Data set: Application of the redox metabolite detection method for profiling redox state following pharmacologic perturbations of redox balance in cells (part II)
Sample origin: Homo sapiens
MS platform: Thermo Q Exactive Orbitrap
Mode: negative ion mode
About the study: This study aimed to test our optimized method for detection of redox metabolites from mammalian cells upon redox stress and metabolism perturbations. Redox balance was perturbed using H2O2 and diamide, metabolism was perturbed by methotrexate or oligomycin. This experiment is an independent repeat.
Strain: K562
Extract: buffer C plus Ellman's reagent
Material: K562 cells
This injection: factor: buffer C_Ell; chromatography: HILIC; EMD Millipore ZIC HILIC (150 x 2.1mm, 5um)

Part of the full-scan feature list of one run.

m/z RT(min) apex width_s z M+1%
417.008 10.90 1.3e5 7 - -
262.011 10.90 9.8e4 10 - -
257.982 10.90 9.6e4 5 - -
396.961 10.90 9.5e4 14 - -
143.035 10.90 9.1e4 15 - -
459.032 10.90 8.0e4 7 - -
297.153 10.90 7.8e4 21 - -
682.918 10.90 7.3e4 11 - -
122.025 10.90 6.4e4 15 - -
75.045 10.90 5.9e4 22 - -
133.087 10.90 5.8e4 35 - -
143.108 10.94 7.6e5 76 - -
625.938 10.94 7.0e5 11 1 26
723.915 10.94 5.9e5 17 1 26
603.967 10.94 5.6e5 12 1 16
264.474 10.94 4.7e5 16 2 16
173.009 10.94 3.9e5 30 - -
367.053 10.94 2.2e5 11 1 18
708.025 10.94 1.9e5 11 - -
506.039 10.94 1.7e5 10 - -
739.894 10.94 1.5e5 24 - -
647.919 10.94 1.1e5 12 - -
837.873 10.94 1.0e5 17 - -
576.951 10.94 1.0e5 11 - -
143.072 10.94 9.6e4 11 - -
633.929 10.94 8.9e4 6 - -
335.158 10.94 8.3e4 12 - -
505.928 10.94 8.0e4 7 - -
212.003 10.94 7.9e4 104 - -
821.897 10.94 7.2e4 11 - -
481.061 10.94 7.1e4 6 - -
312.172 10.94 6.6e4 13 - -
365.037 10.94 6.3e4 11 - -
535.037 10.95 8.1e5 11 1 16
261.008 10.97 1.0e6 11 - -
516.973 10.97 9.4e5 9 1 23
90.971 10.97 4.6e5 24 - -
392.904 10.97 2.6e5 14 1 27
346.056 10.97 2.6e5 18 1 18
497.056 10.97 2.0e5 11 1 16
271.464 10.97 1.9e5 7 - -
565.962 10.97 1.8e5 6 1 27
135.023 10.97 1.8e5 13 - -
152.927 10.97 1.8e5 13 - -
203.068 10.97 1.6e5 15 - -
533.206 10.97 1.5e5 18 1 40
469.030 10.97 1.2e5 9 - -
126.499 10.97 1.0e5 13 - -
119.035 10.97 9.8e4 13 - -
116.072 10.97 9.2e4 72 - -
558.913 10.97 8.9e4 10 - -
136.950 10.97 8.6e4 11 - -
137.987 10.97 8.4e4 28 - -
383.048 10.97 7.4e4 12 - -
124.040 10.97 6.9e4 22 - -
408.012 10.97 6.8e4 6 - -
584.940 10.97 6.2e4 10 - -
543.935 10.99 4.7e5 12 - -
545.968 10.99 3.2e5 13 1 28
517.474 10.99 2.8e5 11 2 76
641.915 10.99 2.3e5 18 - -
573.951 10.99 1.0e5 7 - -
134.047 11.01 7.0e5 24 - -
625.949 11.01 5.2e5 27 - -
506.020 11.01 3.3e5 14 - -
152.989 11.01 2.9e5 28 - -
182.997 11.01 2.6e5 11 - -
561.948 11.01 2.6e5 12 - -
524.962 11.01 2.1e5 7 - -
505.939 11.01 1.3e5 15 - -
273.025 11.01 1.2e5 21 - -
549.939 11.01 1.1e5 10 - -
226.996 11.01 1.0e5 13 - -
155.000 11.01 8.2e4 9 - -
184.002 11.01 8.1e4 11 - -
506.049 11.01 7.0e4 9 - -
689.059 11.01 5.9e4 15 - -
519.191 11.04 1.2e5 17 1 41
629.252 11.04 1.0e5 21 1 39
440.999 11.04 8.7e4 18 - -
98.967 11.04 7.4e4 24 - -
544.938 11.04 7.2e4 11 1 36
547.222 11.04 7.2e4 20 - -
323.029 11.04 6.4e4 16 - -
554.493 11.04 6.4e4 5 - -
74.994 11.04 6.1e4 9 - -
522.042 11.04 5.9e4 11 - -
272.000 11.06 3.6e5 13 - -
135.035 11.08 2.7e5 13 - -
304.983 11.08 1.8e5 29 - -
546.503 11.08 1.6e5 13 2 54
252.491 11.08 1.4e5 14 - -
168.013 11.08 9.3e4 104 - -
111.020 11.08 7.7e4 13 - -
453.021 11.08 7.5e4 12 - -
280.036 11.08 6.3e4 5 - -
438.983 11.12 4.6e5 12 1 19
152.986 11.12 4.3e5 11 - -
117.019 11.12 3.5e5 13 - -
587.031 11.12 2.2e5 13 1 15
536.960 11.12 2.0e5 11 1 25
456.993 11.12 1.9e5 12 - -
308.979 11.12 1.9e5 12 - -
228.997 11.12 1.8e5 35 1 14
157.012 11.12 1.0e5 20 - -
535.949 11.12 5.8e4 12 - -
437.019 11.13 5.8e4 11 - -
289.116 11.15 9.8e5 10 1 12
75.009 11.15 4.4e5 22 - -
415.037 11.15 3.9e5 17 1 10
135.025 11.15 2.8e5 17 - -
135.035 11.15 2.6e5 22 - -
425.039 11.15 2.2e5 56 - -
282.522 11.15 1.9e5 13 - -
328.938 11.15 1.7e5 15 - -
115.040 11.15 1.2e5 98 - -
137.987 11.15 8.8e4 11 - -
211.002 11.15 6.6e4 11 - -
685.011 11.17 2.3e5 13 1 21
326.974 11.17 1.8e5 35 1 14
527.066 11.17 1.4e5 15 1 30
387.093 11.17 1.0e5 10 - -
271.105 11.17 6.3e4 10 - -
189.052 11.19 3.0e5 17 - -
536.069 11.19 2.6e5 12 1 19
742.072 11.19 1.5e5 15 - -
417.022 11.19 1.3e5 14 - -
104.035 11.19 8.2e4 17 - -
164.072 11.19 7.5e4 70 - -
332.063 11.19 7.3e4 14 - -
745.903 11.19 6.6e4 13 - -
152.036 11.19 6.4e4 78 - -
406.032 11.19 6.1e4 13 - -
124.007 11.19 6.1e4 20 - -
178.051 11.22 1.7e5 15 - -
362.052 11.22 1.5e5 12 1 11
129.056 11.22 9.9e4 109 - -
220.976 11.22 6.9e4 9 - -
176.927 11.22 6.7e4 9 - -
335.017 11.22 6.2e4 21 - -
426.956 11.24 3.5e5 34 - -
766.024 11.26 1.0e5 13 - -
346.949 11.26 5.9e4 29 - -
368.009 11.26 5.8e4 13 - -
349.055 11.28 2.7e5 20 1 12
579.075 11.28 6.8e4 9 - -
121.030 11.30 8.8e5 7 - -
254.991 11.30 8.7e5 12 1 8
89.025 11.30 8.6e5 9 - -
467.045 11.30 6.2e5 11 1 18
519.053 11.30 5.2e5 9 1 14
378.982 11.30 2.3e5 11 - -
476.959 11.30 2.2e5 11 - -
135.035 11.30 1.6e5 13 - -
199.001 11.30 1.3e5 13 - -
788.005 11.30 1.1e5 13 - -
427.959 11.30 8.5e4 23 - -
155.000 11.30 8.2e4 11 - -
574.937 11.30 7.5e4 12 - -
489.027 11.30 7.1e4 12 - -
130.033 11.30 7.1e4 11 - -
563.115 11.32 4.4e5 8 1 21
685.115 11.32 6.5e4 8 - -
154.975 11.33 4.9e5 11 - -
362.998 11.33 4.6e5 11 1 10
459.067 11.33 1.8e5 8 1 14
151.039 11.33 1.3e5 20 - -
523.058 11.33 1.3e5 11 1 15
132.030 11.33 9.8e4 15 - -
415.006 11.33 6.9e4 9 - -
175.036 11.33 6.7e4 11 - -
447.064 11.33 6.0e4 10 - -
489.077 11.37 6.6e5 10 1 14
445.016 11.37 5.1e5 11 1 10
400.994 11.37 2.9e5 12 1 10
373.101 11.37 2.4e5 14 1 17
340.969 11.37 1.3e5 9 - -
197.977 11.37 1.1e5 24 - -
325.066 11.37 8.8e4 10 - -
501.042 11.37 6.9e4 8 - -
511.106 11.37 6.9e4 11 - -
241.012 11.39 7.2e5 12 - -
557.999 11.39 6.3e4 9 - -
370.980 11.41 7.3e5 11 1 6
372.004 11.41 1.9e5 15 1 20
282.963 11.41 1.8e5 16 - -
295.886 11.41 1.2e5 49 - -
201.136 11.41 1.1e5 22 - -
297.883 11.41 9.9e4 50 - -
399.998 11.41 9.3e4 11 - -
427.006 11.41 8.2e4 8 - -
416.954 11.41 7.8e4 14 - -
482.263 11.41 5.8e4 11 1 8
275.089 11.42 2.4e5 11 - -
338.990 11.42 1.3e5 16 - -
121.030 11.44 9.8e5 17 - -
744.088 11.44 3.4e5 15 1 23
371.539 11.44 3.1e5 14 2 33
368.060 11.44 1.5e5 12 - -
361.019 11.44 9.5e4 23 - -
